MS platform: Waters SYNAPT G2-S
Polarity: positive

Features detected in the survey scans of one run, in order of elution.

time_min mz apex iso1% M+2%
1.70 213.088 7.1e3 - -
1.76 127.039 2.4e6 - -
1.76 382.075 1.8e5 17 -
1.76 283.139 8.4e4 - -
1.76 281.149 3.8e4 26 -
1.76 199.108 2.7e4 - -
1.76 199.021 2.4e4 - -
1.76 179.049 2.1e4 - -
1.76 212.091 1.6e4 - -
1.76 294.106 1.5e4 - -
1.76 160.076 1.3e4 - -
1.76 310.175 1.0e4 - -
1.76 272.112 8.3e3 - -
1.84 297.145 7.0e6 22 -
1.84 192.102 2.7e5 - -
1.84 255.133 9.7e4 - -
1.84 158.081 8.9e4 - -
1.84 210.112 7.8e4 - -
1.84 194.117 4.1e4 - -
1.84 172.097 3.3e4 - -
1.84 366.116 3.2e4 - -
1.84 164.071 2.9e4 - -
1.84 315.154 2.9e4 - -
1.84 122.060 2.9e4 - -
1.84 126.055 2.8e4 - -
1.84 283.127 2.6e4 - -
1.84 256.117 2.4e4 - -
1.84 156.102 1.8e4 - -
1.84 181.097 1.7e4 - -
1.84 126.091 1.7e4 - -
1.84 189.087 1.6e4 - -
1.84 300.153 1.6e4 - -
1.84 309.143 1.5e4 - -
1.84 271.129 1.5e4 - -
1.84 136.076 1.4e4 - -
1.84 264.123 1.4e4 - -
1.84 298.091 1.3e4 - -
1.84 169.097 1.1e4 - -
1.84 209.092 1.1e4 - -
1.84 200.128 7.9e3 - -
1.91 206.045 4.1e6 - -
1.91 178.050 1.3e6 - -
1.91 188.034 7.0e5 - -
1.91 160.039 5.5e5 - -
1.91 202.107 1.4e5 - -
1.91 279.133 1.4e5 - -
1.91 132.045 1.4e5 - -
1.91 226.107 1.0e5 - -
1.91 184.097 8.9e4 - -
1.91 287.159 6.3e4 - -
1.91 242.100 3.8e4 - -
1.91 198.112 2.1e4 - -
1.91 167.081 1.6e4 - -
1.91 124.076 1.5e4 - -
1.91 243.133 1.4e4 - -
1.91 225.123 1.4e4 - -
1.91 207.112 1.3e4 - -
1.91 142.086 1.2e4 - -
1.91 199.144 1.1e4 - -
1.91 325.138 1.0e4 - -
1.91 295.165 9.0e3 - -
1.91 192.066 8.2e3 - -
1.99 240.123 1.9e5 - -
1.99 229.154 1.0e5 - -
1.99 204.069 7.5e4 - -
1.99 190.086 6.3e4 - -
1.99 116.071 5.9e4 - -
1.99 198.124 4.1e4 - -
1.99 195.113 3.5e4 - -
1.99 201.123 3.2e4 - -
1.99 214.107 2.7e4 - -
1.99 224.128 2.3e4 - -
1.99 114.066 1.9e4 - -
1.99 188.072 1.9e4 - -
1.99 311.160 1.9e4 - -
1.99 277.118 1.7e4 - -
1.99 305.152 1.5e4 - -
1.99 227.139 1.4e4 - -
1.99 280.118 1.2e4 - -
1.99 189.124 1.1e4 - -
1.99 178.122 1.1e4 - -
1.99 164.037 1.1e4 - -
1.99 251.102 9.6e3 - -
1.99 382.109 9.6e3 - -
1.99 267.097 8.8e3 - -
1.99 223.144 8.5e3 - -
1.99 154.086 8.3e3 - -
1.99 339.068 7.6e3 - -
2.06 265.118 6.1e4 - -
2.06 235.107 4.4e4 - -
2.06 172.040 4.1e4 - -
2.06 213.123 3.7e4 - -
2.06 186.057 3.2e4 - -
2.06 152.071 2.8e4 - -
2.06 247.107 2.7e4 - -
2.06 110.060 2.1e4 - -
2.06 250.143 1.9e4 - -
2.06 197.092 1.6e4 - -
2.06 183.113 1.4e4 - -
2.06 130.050 1.3e4 - -
2.06 181.086 8.4e3 - -
2.06 211.108 8.3e3 - -
2.06 234.113 8.2e3 - -
2.06 171.114 8.1e3 - -
2.06 205.097 7.3e3 - -
2.06 341.170 7.1e3 - -
2.12 338.086 1.8e6 - -
2.12 162.055 9.3e5 - -
2.12 209.128 6.5e4 - -
2.12 273.075 2.3e4 - -
2.12 206.118 1.6e4 - -
2.12 134.061 1.5e4 - -
2.12 107.049 1.5e4 - -
2.12 217.097 9.7e3 - -
2.12 294.132 7.9e3 - -
2.12 244.154 7.2e3 - -
2.20 239.139 2.3e5 - -
2.20 134.097 1.9e5 - -
2.20 263.139 1.3e5 - -
2.20 208.097 1.0e5 - -
2.20 197.129 7.2e4 - -
2.20 236.092 7.1e4 - -
2.20 481.177 4.8e4 - -
2.20 120.081 3.3e4 - -
2.20 180.102 3.1e4 - -
2.20 231.112 2.8e4 - -
2.20 179.070 2.2e4 - -
2.20 166.123 2.1e4 - -
2.20 224.091 2.0e4 - -
2.20 137.060 1.8e4 - -
2.20 221.128 1.8e4 - -
2.20 283.165 1.6e4 - -
2.20 366.158 1.6e4 - -
2.20 122.026 1.3e4 - -
2.20 180.066 1.3e4 - -
2.20 246.078 1.3e4 - -
2.20 121.065 1.3e4 - -
2.20 168.080 1.2e4 - -
2.20 183.100 1.2e4 - -
2.20 164.107 1.1e4 - -
2.20 191.107 1.1e4 - -
2.20 317.118 1.1e4 - -
2.20 220.097 1.0e4 - -
2.20 117.072 8.5e3 - -
2.20 143.073 8.0e3 - -
2.27 255.065 1.2e6 - -
2.27 118.066 3.7e5 - -
2.27 177.054 1.1e5 - -
2.27 238.105 5.5e4 - -
2.27 164.071 5.3e4 - -
2.27 166.086 3.9e4 - -
2.27 269.149 3.4e4 - -
2.27 130.065 3.2e4 - -
2.27 329.156 2.9e4 - -
2.27 408.186 2.5e4 - -
2.27 268.116 2.2e4 - -
2.27 245.093 2.0e4 - -
2.27 263.102 1.8e4 - -
2.27 387.161 1.7e4 - -
2.27 149.060 1.5e4 - -
2.27 220.061 1.1e4 - -
2.27 413.176 1.0e4 - -
2.27 411.196 8.6e3 - -
2.27 327.140 8.3e3 - -
2.27 281.099 7.9e3 - -
2.35 319.126 1.9e5 - -
2.35 279.133 1.0e5 - -
2.35 175.123 7.0e4 - -
2.35 237.123 5.5e4 - -
2.35 251.138 4.6e4 - -
2.35 148.112 3.2e4 - -
2.35 189.127 2.5e4 - -
2.35 219.113 2.4e4 - -
2.35 272.092 1.9e4 - -
2.35 311.145 1.8e4 - -
2.35 207.138 1.8e4 - -
2.35 250.143 1.7e4 - -
2.35 261.123 1.4e4 - -
2.35 233.128 1.2e4 - -
2.35 309.130 1.2e4 - -
2.35 146.097 1.1e4 - -
2.35 302.195 9.4e3 - -
2.35 355.134 8.3e3 - -
2.35 439.155 8.1e3 - -
2.35 278.101 7.4e3 - -
2.41 257.081 3.1e5 - -
2.41 270.077 8.8e4 - -
2.41 425.176 4.7e4 - -
2.41 371.130 4.4e4 - -
2.41 146.060 2.1e4 - -
2.41 181.097 2.0e4 - -
2.41 441.171 1.6e4 - -
2.41 223.144 1.5e4 - -
2.41 197.118 1.2e4 - -
2.41 345.151 1.2e4 - -
2.41 173.133 1.2e4 - -
2.41 186.112 1.2e4 - -
2.41 244.098 1.2e4 - -
2.41 149.096 1.2e4 - -
2.41 209.079 1.1e4 - -
